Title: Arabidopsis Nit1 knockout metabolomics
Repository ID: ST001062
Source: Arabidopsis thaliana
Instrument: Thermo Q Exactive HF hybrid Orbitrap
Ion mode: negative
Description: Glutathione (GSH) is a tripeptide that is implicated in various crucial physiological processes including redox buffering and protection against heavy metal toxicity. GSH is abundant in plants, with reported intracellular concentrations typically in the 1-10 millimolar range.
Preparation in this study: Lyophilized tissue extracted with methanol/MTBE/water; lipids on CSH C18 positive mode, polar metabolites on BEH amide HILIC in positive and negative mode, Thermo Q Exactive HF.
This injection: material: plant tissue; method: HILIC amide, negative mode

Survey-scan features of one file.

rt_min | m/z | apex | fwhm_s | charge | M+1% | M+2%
6.18 | 695.214 | 5.5e5 | 2 | - | - | -
6.18 | 214.880 | 4.4e5 | 2 | - | - | -
6.18 | 181.017 | 4.3e5 | 10 | - | - | -
6.18 | 242.052 | 3.3e5 | 9 | - | - | -
6.18 | 427.062 | 2.9e5 | 2 | - | - | -
6.19 | 187.861 | 4.4e5 | 2 | - | - | -
6.20 | 212.075 | 3.7e6 | 30 | - | - | -
6.20 | 393.134 | 4.1e5 | 2 | - | - | -
6.21 | 217.035 | 8.1e5 | 3 | - | - | -
6.21 | 550.161 | 2.2e6 | 2 | 1 | 23 | -
6.21 | 293.975 | 1.6e6 | 3 | - | - | -
6.21 | 535.132 | 1.1e6 | 4 | - | - | -
6.21 | 93.971 | 9.1e5 | 4 | - | - | -
6.21 | 374.077 | 8.9e5 | 2 | - | - | -
6.21 | 368.066 | 8.7e5 | 3 | - | - | -
6.21 | 357.119 | 8.1e5 | 2 | - | - | -
6.22 | 197.392 | 2.4e6 | 2 | - | - | -
6.22 | 190.790 | 2.4e6 | 3 | - | - | -
6.22 | 81.952 | 9.0e5 | 3 | - | - | -
6.22 | 106.980 | 6.6e5 | 5 | - | - | -
6.22 | 191.797 | 4.5e5 | 2 | - | - | -
6.23 | 193.309 | 3.0e6 | 3 | - | - | -
6.23 | 194.792 | 2.9e6 | 5 | - | - | -
6.23 | 93.972 | 1.7e6 | 3 | - | - | -
6.23 | 122.975 | 1.3e6 | 3 | - | - | -
6.24 | 533.145 | 1.6e6 | 2 | - | - | -
6.24 | 97.278 | 1.3e6 | 5 | - | - | -
6.24 | 97.276 | 2.8e6 | 4 | - | - | -
6.25 | 304.246 | 5.7e5 | 3 | - | - | -
6.25 | 80.964 | 5.7e5 | 5 | - | - | -
6.26 | 293.975 | 2.9e6 | 5 | - | - | -
6.26 | 190.787 | 2.8e6 | 3 | - | - | -
6.26 | 191.798 | 8.8e5 | 3 | - | - | -
6.26 | 196.339 | 8.3e5 | 5 | - | - | -
6.26 | 196.094 | 7.9e5 | 4 | - | - | -
6.26 | 528.176 | 5.8e5 | 2 | - | - | -
6.26 | 374.113 | 4.0e6 | 7 | - | - | -
6.26 | 534.129 | 3.6e6 | 10 | - | - | -
6.26 | 197.394 | 2.6e6 | 3 | - | - | -
6.27 | 432.155 | 3.2e6 | 5 | 1 | 19 | -
6.27 | 560.181 | 6.8e5 | 2 | - | - | -
6.29 | 365.124 | 1.2e6 | 4 | - | - | -
6.29 | 388.083 | 5.7e5 | 5 | - | - | -
6.29 | 213.078 | 4.6e5 | 14 | - | - | -
6.29 | 283.104 | 4.1e6 | 4 | 1 | 12 | -
6.30 | 133.049 | 9.6e5 | 2 | - | - | -
6.30 | 375.116 | 5.4e5 | 5 | - | - | -
6.30 | 300.094 | 4.3e5 | 2 | - | - | -
6.31 | 666.245 | 1.3e6 | 2 | - | - | -
6.31 | 100.932 | 1.1e6 | 4 | - | - | -
6.31 | 506.119 | 7.9e5 | 2 | - | - | -
6.31 | 473.203 | 5.0e5 | 3 | - | - | -
6.31 | 384.061 | 3.1e5 | 5 | - | - | -
6.31 | 115.920 | 3.1e5 | 9 | - | - | -
6.32 | 223.025 | 1.4e6 | 6 | 1 | 10 | -
6.32 | 129.018 | 1.0e6 | 5 | - | - | -
6.32 | 231.932 | 8.2e5 | 14 | - | - | -
6.32 | 427.062 | 5.9e5 | 5 | - | - | -
6.32 | 345.062 | 3.4e5 | 2 | - | - | -
6.32 | 187.941 | 3.0e5 | 7 | - | - | -
6.32 | 71.012 | 2.9e5 | 5 | - | - | -
6.32 | 411.088 | 1.7e6 | 7 | 1 | 17 | -
6.32 | 187.861 | 6.7e5 | 6 | - | - | -
6.32 | 328.104 | 3.3e5 | 3 | - | - | -
6.33 | 523.161 | 3.9e6 | 3 | 1 | 22 | 5
6.33 | 615.247 | 6.8e5 | 3 | 1 | 38 | -
6.33 | 224.064 | 4.9e5 | 5 | - | - | -
6.33 | 242.052 | 4.5e5 | 8 | - | - | -
6.33 | 166.050 | 3.3e5 | 3 | - | - | -
6.33 | 404.087 | 2.9e5 | 4 | - | - | -
6.33 | 810.305 | 2.9e5 | 3 | 1 | 54 | -
6.34 | 544.168 | 5.5e5 | 2 | 1 | 29 | -
6.34 | 132.867 | 3.8e5 | 16 | - | - | -
6.35 | 133.050 | 1.2e6 | 4 | - | - | -
6.35 | 468.151 | 9.0e5 | 2 | 1 | 22 | -
6.35 | 693.220 | 6.9e5 | 2 | - | - | -
6.35 | 514.157 | 2.2e6 | 2 | 1 | 25 | -
6.35 | 531.100 | 8.1e5 | 4 | 1 | 22 | -
6.35 | 100.932 | 8.0e5 | 3 | - | - | -
6.35 | 214.880 | 5.1e5 | 5 | - | - | -
6.35 | 194.003 | 4.1e5 | 4 | - | - | -
6.35 | 189.030 | 3.2e5 | 3 | - | - | -
6.37 | 666.245 | 1.1e6 | 3 | 1 | 41 | -
6.38 | 427.198 | 8.8e5 | 2 | 1 | 22 | -
6.38 | 356.102 | 5.7e5 | 8 | 1 | 18 | -
6.38 | 139.984 | 5.2e5 | 2 | - | - | -
6.38 | 534.183 | 3.1e5 | 3 | - | - | -
6.38 | 471.187 | 2.9e5 | 3 | - | - | -
6.39 | 101.023 | 4.5e5 | 5 | - | - | -
6.39 | 179.055 | 3.1e5 | 14 | - | - | -
6.39 | 812.320 | 1.1e6 | 3 | 1 | 44 | 13
6.39 | 481.059 | 6.6e5 | 2 | 1 | 18 | -
6.39 | 100.932 | 6.5e5 | 6 | - | - | -
6.39 | 682.239 | 3.8e5 | 2 | 1 | 33 | -
6.39 | 668.261 | 3.8e5 | 2 | 1 | 33 | -
6.40 | 617.263 | 2.5e6 | 4 | 1 | 35 | 8
6.40 | 99.044 | 6.3e5 | 4 | - | - | -
6.40 | 475.219 | 5.9e5 | 5 | 1 | 27 | -
6.40 | 111.008 | 3.2e5 | 7 | - | - | -
6.40 | 262.037 | 3.1e5 | 16 | - | - | -
6.41 | 145.991 | 6.6e5 | 3 | - | - | -
6.41 | 528.176 | 6.5e5 | 3 | 1 | 25 | -
6.41 | 353.109 | 3.6e5 | 3 | - | - | -
6.42 | 335.135 | 1.1e6 | 3 | 1 | 17 | -
6.42 | 396.115 | 3.1e5 | 3 | 1 | 19 | -
6.42 | 99.008 | 6.2e5 | 9 | - | - | -
6.43 | 423.094 | 2.1e6 | 6 | 1 | 15 | 4
6.43 | 91.002 | 1.9e6 | 9 | - | - | -
6.43 | 133.050 | 1.4e6 | 4 | - | - | -
6.43 | 228.037 | 9.8e5 | 8 | 1 | 8 | -
6.43 | 804.204 | 9.7e5 | 2 | 1 | 40 | 14
6.43 | 258.062 | 9.1e5 | 3 | 1 | 13 | -
6.43 | 99.044 | 8.7e5 | 4 | 1 | 7 | -
6.43 | 223.097 | 8.6e5 | 4 | 1 | 15 | -
6.43 | 179.107 | 4.8e5 | 2 | 1 | 11 | -
6.43 | 111.008 | 4.0e5 | 3 | - | - | -
6.43 | 429.213 | 3.6e5 | 2 | 1 | 15 | -
6.43 | 84.777 | 3.0e5 | 4 | - | - | -
6.44 | 546.177 | 2.5e6 | 3 | 1 | 25 | -
6.44 | 609.147 | 1.1e6 | 3 | 1 | 31 | 6
6.44 | 336.058 | 1.0e6 | 4 | 1 | 11 | -
6.44 | 500.157 | 8.2e5 | 3 | 1 | 27 | -
6.44 | 323.135 | 5.7e5 | 2 | 1 | 10 | -
6.44 | 327.130 | 5.1e5 | 2 | 1 | 12 | -
6.44 | 695.214 | 4.0e5 | 3 | 1 | 40 | 17
6.44 | 332.063 | 3.1e5 | 8 | - | - | -
6.44 | 516.176 | 2.8e5 | 2 | - | - | -
6.45 | 144.029 | 2.9e6 | 4 | 1 | 6 | -
6.45 | 351.120 | 1.7e6 | 3 | 1 | 17 | 3
6.45 | 414.116 | 8.5e5 | 3 | 1 | 17 | -
6.45 | 473.167 | 6.5e5 | 3 | 1 | 23 | -
6.45 | 429.177 | 3.2e5 | 3 | - | - | -
6.46 | 166.017 | 1.1e6 | 4 | 1 | 6 | -
6.46 | 353.073 | 8.1e5 | 9 | 1 | 14 | -
6.47 | 71.012 | 3.3e5 | 8 | - | - | -
6.47 | 112.987 | 3.1e5 | 4 | - | - | -
6.48 | 189.857 | 4.2e5 | 7 | - | - | -
6.48 | 473.203 | 3.2e5 | 7 | - | - | -
6.49 | 133.050 | 1.5e6 | 4 | 1 | 6 | -
6.49 | 264.088 | 1.0e6 | 3 | 1 | 11 | -
6.49 | 99.044 | 7.5e5 | 7 | - | - | -
6.49 | 419.092 | 6.5e5 | 2 | 1 | 19 | -
6.49 | 325.078 | 3.0e5 | 14 | - | - | -
6.50 | 112.984 | 2.9e5 | 7 | - | - | -
6.50 | 252.147 | 5.6e5 | 3 | 1 | 13 | -
6.52 | 133.050 | 1.7e6 | 4 | - | - | -
6.52 | 236.005 | 1.6e6 | 15 | 1 | 8 | 2
6.52 | 369.083 | 1.1e6 | 3 | 1 | 16 | -
6.53 | 404.069 | 6.5e5 | 2 | 1 | 14 | -
6.53 | 279.027 | 4.2e5 | 6 | - | - | -
6.53 | 392.104 | 3.0e5 | 2 | 2 | 30 | -
6.54 | 99.008 | 1.1e6 | 7 | - | - | -
6.54 | 343.067 | 1.0e6 | 3 | 1 | 15 | -
6.54 | 442.129 | 7.6e5 | 2 | 1 | 22 | -
6.54 | 111.008 | 5.4e5 | 2 | - | - | -
6.54 | 310.068 | 4.2e5 | 2 | - | - | -
6.54 | 247.072 | 2.3e6 | 5 | 1 | 12 | -
6.54 | 145.013 | 5.4e5 | 16 | - | - | -
6.54 | 546.177 | 3.5e5 | 2 | - | - | -
6.56 | 255.822 | 1.8e6 | 3 | - | - | -
6.56 | 257.819 | 1.6e6 | 3 | - | - | -
6.56 | 153.868 | 9.3e5 | 2 | - | - | -
6.56 | 259.816 | 5.3e5 | 3 | - | - | -
6.56 | 274.057 | 4.4e5 | 2 | - | - | -
6.56 | 193.815 | 4.2e5 | 3 | - | - | -
6.56 | 172.061 | 3.4e5 | 6 | - | - | -
6.56 | 214.144 | 3.3e5 | 4 | - | - | -
6.56 | 179.840 | 2.9e5 | 2 | - | - | -
6.56 | 205.839 | 9.4e5 | 2 | - | - | -
6.56 | 207.836 | 6.8e5 | 3 | - | - | -
6.56 | 155.865 | 5.3e5 | 2 | - | - | -
6.56 | 310.034 | 5.0e5 | 2 | - | - | -
6.56 | 215.868 | 2.8e5 | 3 | - | - | -
6.57 | 96.959 | 2.6e6 | 2 | - | - | -
6.57 | 91.002 | 1.8e6 | 9 | - | - | -
6.57 | 572.061 | 1.0e6 | 2 | 1 | 18 | 15
6.57 | 71.012 | 7.5e5 | 2 | - | - | -
6.57 | 320.959 | 5.6e5 | 2 | - | - | -
6.57 | 135.894 | 4.8e5 | 7 | - | - | -
6.58 | 354.156 | 1.1e6 | 3 | 1 | 21 | -
6.58 | 100.932 | 7.5e5 | 13 | - | - | -
6.58 | 496.098 | 6.5e5 | 3 | 1 | 24 | -
6.58 | 492.306 | 4.4e5 | 2 | - | - | -
6.58 | 717.218 | 4.3e5 | 3 | - | - | -
6.59 | 111.008 | 2.7e6 | 5 | - | - | -
6.59 | 123.026 | 1.7e6 | 3 | - | - | -
6.59 | 226.012 | 1.5e6 | 2 | 1 | 7 | 29
6.59 | 145.013 | 1.5e6 | 3 | - | - | -
6.59 | 250.094 | 1.5e6 | 3 | - | - | -
6.59 | 85.028 | 1.2e6 | 4 | - | - | -
6.59 | 317.101 | 9.8e5 | 2 | - | - | -
6.59 | 123.029 | 8.4e5 | 3 | - | - | -
6.59 | 548.178 | 6.9e5 | 2 | - | - | -
6.59 | 371.099 | 5.7e5 | 3 | - | - | -
6.59 | 226.934 | 5.4e5 | 4 | - | - | -
6.59 | 115.002 | 4.9e5 | 5 | - | - | -
6.59 | 214.072 | 4.8e5 | 3 | - | - | -
6.59 | 301.020 | 4.8e5 | 7 | - | - | -
6.59 | 133.013 | 4.7e5 | 6 | - | - | -
6.59 | 477.080 | 3.5e5 | 3 | - | - | -
6.59 | 319.098 | 3.3e5 | 2 | - | - | -
6.59 | 321.109 | 3.2e5 | 2 | - | - | -
6.59 | 163.839 | 3.2e5 | 7 | - | - | -
6.59 | 123.277 | 3.1e5 | 2 | - | - | -
6.60 | 263.023 | 2.8e6 | 2 | 1 | 9 | -
6.60 | 427.161 | 2.1e6 | 5 | 1 | 23 | -
6.60 | 471.151 | 1.4e6 | 3 | 1 | 25 | -
6.60 | 609.147 | 1.1e6 | 5 | - | - | -
6.60 | 563.177 | 4.5e5 | 2 | - | - | -
6.60 | 223.097 | 1.8e6 | 5 | 1 | 14 | -
6.60 | 179.107 | 1.0e6 | 5 | 1 | 13 | -
6.60 | 92.927 | 9.9e5 | 2 | - | - | -
6.60 | 273.075 | 8.4e5 | 2 | - | - | -
6.61 | 367.094 | 9.8e5 | 4 | 1 | 22 | -
6.61 | 213.051 | 4.5e5 | 3 | - | - | -
6.62 | 82.971 | 4.6e5 | 4 | - | - | -
6.63 | 220.028 | 1.7e6 | 3 | - | - | -
6.63 | 373.081 | 1.1e6 | 3 | 1 | 17 | -
6.63 | 80.974 | 1.0e6 | 4 | - | - | -
6.63 | 72.942 | 6.3e5 | 4 | - | - | -
6.63 | 139.998 | 4.7e5 | 3 | - | - | -
6.64 | 134.894 | 4.0e6 | 10 | - | - | -
6.64 | 112.987 | 2.2e6 | 5 | 1 | 4 | -
6.64 | 191.034 | 1.8e6 | 2 | - | - | -
6.64 | 136.891 | 1.3e6 | 9 | - | - | -
6.64 | 163.024 | 1.0e6 | 3 | - | - | -
6.64 | 147.029 | 8.9e5 | 4 | - | - | -
6.64 | 219.014 | 8.1e5 | 3 | - | - | -
6.64 | 87.007 | 7.8e5 | 4 | - | - | -
6.64 | 362.065 | 5.5e5 | 2 | - | - | -
6.64 | 96.968 | 4.7e5 | 5 | - | - | -
6.64 | 183.015 | 4.5e5 | 5 | - | - | -
6.64 | 375.069 | 4.0e5 | 3 | - | - | -
6.64 | 103.002 | 3.7e5 | 3 | - | - | -
6.64 | 610.150 | 3.5e5 | 6 | - | - | -
6.64 | 132.922 | 3.1e5 | 2 | - | - | -
6.64 | 130.888 | 3.0e5 | 3 | - | - | -
6.64 | 144.001 | 3.0e5 | 5 | - | - | -
6.64 | 185.022 | 3.0e5 | 3 | - | - | -
6.64 | 84.777 | 2.9e5 | 5 | - | - | -
6.64 | 351.156 | 2.8e5 | 4 | - | - | -
6.64 | 100.003 | 1.6e6 | 2 | - | - | -
6.64 | 70.945 | 7.8e5 | 4 | - | - | -
6.64 | 441.117 | 5.9e5 | 2 | - | - | -
6.64 | 731.198 | 5.1e5 | 2 | - | - | -
6.64 | 185.031 | 5.0e5 | 5 | - | - | -
6.64 | 233.096 | 3.2e5 | 2 | - | - | -
6.65 | 208.934 | 2.3e6 | 2 | - | - | -
6.65 | 94.924 | 2.0e6 | 3 | - | - | -
6.65 | 228.037 | 1.1e6 | 5 | - | - | -
6.65 | 182.031 | 1.0e6 | 3 | - | - | -
6.65 | 215.032 | 9.9e5 | 5 | - | - | -
6.65 | 354.156 | 9.3e5 | 3 | 1 | 17 | -
6.65 | 353.172 | 8.5e5 | 3 | 1 | 19 | -
6.65 | 181.017 | 5.8e5 | 3 | - | - | -
6.65 | 164.839 | 5.8e5 | 5 | - | - | -
6.65 | 154.849 | 5.2e5 | 3 | - | - | -
6.65 | 341.124 | 5.0e5 | 2 | - | - | -
6.65 | 551.178 | 4.7e5 | 2 | - | - | -
6.65 | 179.038 | 3.8e5 | 10 | - | - | -
6.65 | 156.846 | 3.8e5 | 5 | - | - | -
6.65 | 217.029 | 3.6e5 | 3 | - | - | -
6.65 | 349.187 | 3.2e5 | 2 | - | - | -
6.65 | 255.035 | 3.0e5 | 2 | - | - | -
6.65 | 426.214 | 3.0e5 | 4 | - | - | -
6.66 | 111.008 | 4.0e6 | 2 | 1 | 6 | -
6.66 | 221.030 | 3.6e6 | 2 | 1 | 9 | -
6.66 | 164.835 | 3.4e6 | 4 | - | - | -
6.66 | 92.927 | 2.8e6 | 3 | - | - | -
6.66 | 71.013 | 2.7e6 | 3 | - | - | -
6.66 | 317.101 | 2.2e6 | 2 | 1 | 13 | 30
6.66 | 254.015 | 2.2e6 | 5 | 1 | 7 | -
6.66 | 289.129 | 2.1e6 | 2 | - | - | -
6.66 | 109.028 | 2.0e6 | 2 | - | - | -
6.66 | 72.992 | 1.8e6 | 4 | - | - | -
6.66 | 85.028 | 1.7e6 | 4 | - | - | -
6.66 | 183.029 | 1.7e6 | 2 | - | - | -
6.66 | 175.024 | 1.6e6 | 4 | - | - | -
6.66 | 145.013 | 1.6e6 | 5 | 1 | 6 | -
6.66 | 204.030 | 1.6e6 | 2 | 1 | 11 | -
6.66 | 775.188 | 1.6e6 | 2 | - | - | -
6.66 | 259.082 | 1.5e6 | 2 | - | - | -
6.66 | 210.931 | 1.5e6 | 2 | - | - | -
6.66 | 369.096 | 1.2e6 | 2 | - | - | -
6.66 | 214.996 | 1.2e6 | 4 | - | - | -
6.66 | 535.146 | 1.1e6 | 5 | - | - | -
6.66 | 101.023 | 1.1e6 | 5 | - | - | -
6.66 | 120.011 | 1.1e6 | 2 | - | - | -
6.66 | 277.068 | 1.1e6 | 2 | - | - | -
6.66 | 355.104 | 1.0e6 | 2 | 1 | 13 | 10
6.66 | 335.135 | 9.9e5 | 2 | - | - | -
6.66 | 233.030 | 9.8e5 | 3 | - | - | -
6.66 | 176.074 | 9.7e5 | 2 | - | - | -
6.66 | 132.044 | 9.6e5 | 2 | - | - | -
6.66 | 341.088 | 9.5e5 | 2 | - | - | -
6.66 | 252.008 | 9.5e5 | 2 | - | - | -
6.66 | 188.092 | 8.5e5 | 3 | 1 | 14 | -
6.66 | 403.161 | 8.5e5 | 2 | - | - | -
6.66 | 172.007 | 8.3e5 | 2 | - | - | -
6.66 | 265.065 | 7.8e5 | 2 | - | - | -
6.66 | 115.002 | 7.6e5 | 3 | - | - | -
6.66 | 338.089 | 7.4e5 | 2 | - | - | -
6.66 | 447.151 | 7.1e5 | 2 | - | - | -
6.66 | 158.846 | 6.9e5 | 8 | - | - | -
6.66 | 231.064 | 6.7e5 | 2 | - | - | -
6.66 | 313.045 | 6.4e5 | 2 | - | - | -
6.66 | 83.013 | 6.4e5 | 4 | - | - | -
6.66 | 200.056 | 6.3e5 | 3 | - | - | -
6.66 | 321.156 | 6.2e5 | 3 | - | - | -
6.66 | 548.178 | 5.8e5 | 2 | - | - | -
6.66 | 317.124 | 5.4e5 | 3 | - | - | -
6.66 | 135.029 | 5.0e5 | 2 | - | - | -
6.66 | 189.076 | 5.0e5 | 3 | - | - | -
6.66 | 366.096 | 4.8e5 | 2 | - | - | -
6.66 | 112.039 | 4.8e5 | 6 | - | - | -
6.66 | 216.051 | 4.8e5 | 4 | - | - | -
6.66 | 645.124 | 4.7e5 | 3 | - | - | -
6.66 | 245.007 | 4.7e5 | 3 | - | - | -
6.66 | 247.119 | 4.7e5 | 2 | - | - | -
6.66 | 108.901 | 4.7e5 | 3 | - | - | -
6.66 | 120.995 | 4.5e5 | 3 | - | - | -
6.66 | 194.905 | 3.7e5 | 2 | - | - | -
6.66 | 149.023 | 3.7e5 | 3 | - | - | -
6.66 | 212.927 | 3.7e5 | 2 | - | - | -
6.66 | 406.076 | 3.6e5 | 2 | - | - | -
6.66 | 319.031 | 3.5e5 | 5 | - | - | -
6.66 | 73.028 | 3.5e5 | 3 | - | - | -
6.66 | 343.995 | 3.3e5 | 4 | - | - | -
6.66 | 216.993 | 3.1e5 | 5 | - | - | -
6.66 | 233.103 | 3.0e5 | 2 | - | - | -
6.66 | 254.005 | 3.0e5 | 2 | - | - | -
6.66 | 231.098 | 2.9e5 | 3 | - | - | -
6.66 | 235.028 | 2.9e5 | 4 | - | - | -
6.66 | 245.067 | 2.9e5 | 3 | - | - | -
6.66 | 329.015 | 2.8e5 | 4 | - | - | -
6.66 | 85.767 | 2.8e5 | 2 | - | - | -
6.66 | 317.070 | 2.8e5 | 3 | - | - | -
6.66 | 128.016 | 2.8e5 | 1 | - | - | -
6.66 | 345.083 | 2.5e6 | 2 | 1 | 17 | -
6.66 | 149.045 | 1.4e6 | 2 | - | - | -
6.66 | 153.868 | 8.4e5 | 5 | - | - | -
6.66 | 408.079 | 8.0e5 | 2 | - | - | -
6.66 | 312.073 | 3.7e5 | 2 | - | - | -
6.66 | 113.023 | 3.7e5 | 4 | - | - | -
6.66 | 236.005 | 2.8e5 | 4 | - | - | -
6.67 | 321.038 | 4.4e6 | 3 | 1 | 14 | 32
6.67 | 255.822 | 1.7e6 | 4 | - | - | -
6.67 | 257.819 | 1.5e6 | 4 | - | - | -
6.67 | 259.816 | 5.1e5 | 4 | - | - | -
6.67 | 155.865 | 4.8e5 | 5 | - | - | -
6.68 | 631.153 | 1.6e6 | 2 | 1 | 33 | -
6.68 | 507.099 | 6.9e5 | 2 | - | - | -
6.68 | 540.140 | 4.4e5 | 2 | - | - | -
6.69 | 477.089 | 4.2e6 | 3 | 1 | 22 | 5
6.69 | 348.057 | 3.3e6 | 3 | 1 | 13 | -
6.69 | 480.119 | 2.0e6 | 2 | 1 | 20 | -
6.69 | 72.992 | 1.5e6 | 2 | - | - | -
6.69 | 201.802 | 1.1e6 | 4 | - | - | -
6.69 | 108.021 | 1.0e6 | 3 | - | - | -
6.69 | 152.001 | 9.5e5 | 2 | - | - | -
6.69 | 71.265 | 9.4e5 | 4 | - | - | -
6.69 | 241.047 | 8.3e5 | 4 | - | - | -
6.69 | 445.904 | 7.6e5 | 3 | - | - | -
6.69 | 447.901 | 7.5e5 | 2 | - | - | -
6.69 | 231.931 | 7.5e5 | 3 | - | - | -
6.69 | 459.079 | 6.7e5 | 2 | 1 | 15 | -
6.69 | 205.839 | 6.5e5 | 4 | - | - | -
6.69 | 203.056 | 6.3e5 | 2 | - | - | -
6.69 | 193.815 | 5.7e5 | 4 | - | - | -
6.69 | 143.034 | 5.7e5 | 3 | - | - | -
6.69 | 152.011 | 5.2e5 | 3 | - | - | -
6.69 | 71.266 | 5.1e5 | 4 | - | - | -
6.69 | 625.142 | 4.9e5 | 2 | - | - | -
6.69 | 263.077 | 3.7e5 | 2 | - | - | -
6.69 | 134.864 | 3.2e5 | 4 | - | - | -
6.69 | 115.002 | 3.0e5 | 4 | - | - | -
6.69 | 133.050 | 1.5e6 | 4 | - | - | -
6.69 | 207.836 | 6.0e5 | 4 | - | - | -
6.69 | 444.115 | 4.8e5 | 2 | - | - | -
6.69 | 453.213 | 3.9e5 | 2 | - | - | -
6.69 | 208.064 | 3.7e5 | 2 | - | - | -
6.69 | 499.219 | 3.7e5 | 2 | - | - | -
6.69 | 181.837 | 3.0e5 | 2 | - | - | -
6.70 | 91.002 | 1.8e6 | 7 | - | - | -
6.70 | 337.104 | 1.0e6 | 2 | - | - | -
6.70 | 108.901 | 6.7e5 | 1 | - | - | -
6.70 | 358.994 | 5.1e5 | 2 | - | - | -
6.71 | 110.898 | 7.6e5 | 2 | - | - | -
6.71 | 135.920 | 4.6e5 | 2 | - | - | -
6.72 | 133.050 | 2.4e6 | 1 | 1 | 6 | -
6.73 | 197.066 | 3.4e6 | 4 | 1 | 6 | -
6.73 | 118.930 | 6.0e5 | 6 | - | - | -
6.73 | 463.049 | 1.0e6 | 2 | 1 | 17 | 6
6.73 | 219.014 | 4.8e5 | 5 | - | - | -
6.74 | 377.045 | 5.1e5 | 2 | - | - | -
6.74 | 253.002 | 3.5e5 | 2 | - | - | -
6.75 | 124.990 | 2.4e6 | 4 | 1 | 2 | 4
6.75 | 203.082 | 2.0e6 | 2 | 1 | 11 | -
6.75 | 327.130 | 3.2e5 | 3 | 1 | 13 | -
6.76 | 287.044 | 1.0e6 | 2 | 1 | 13 | 8
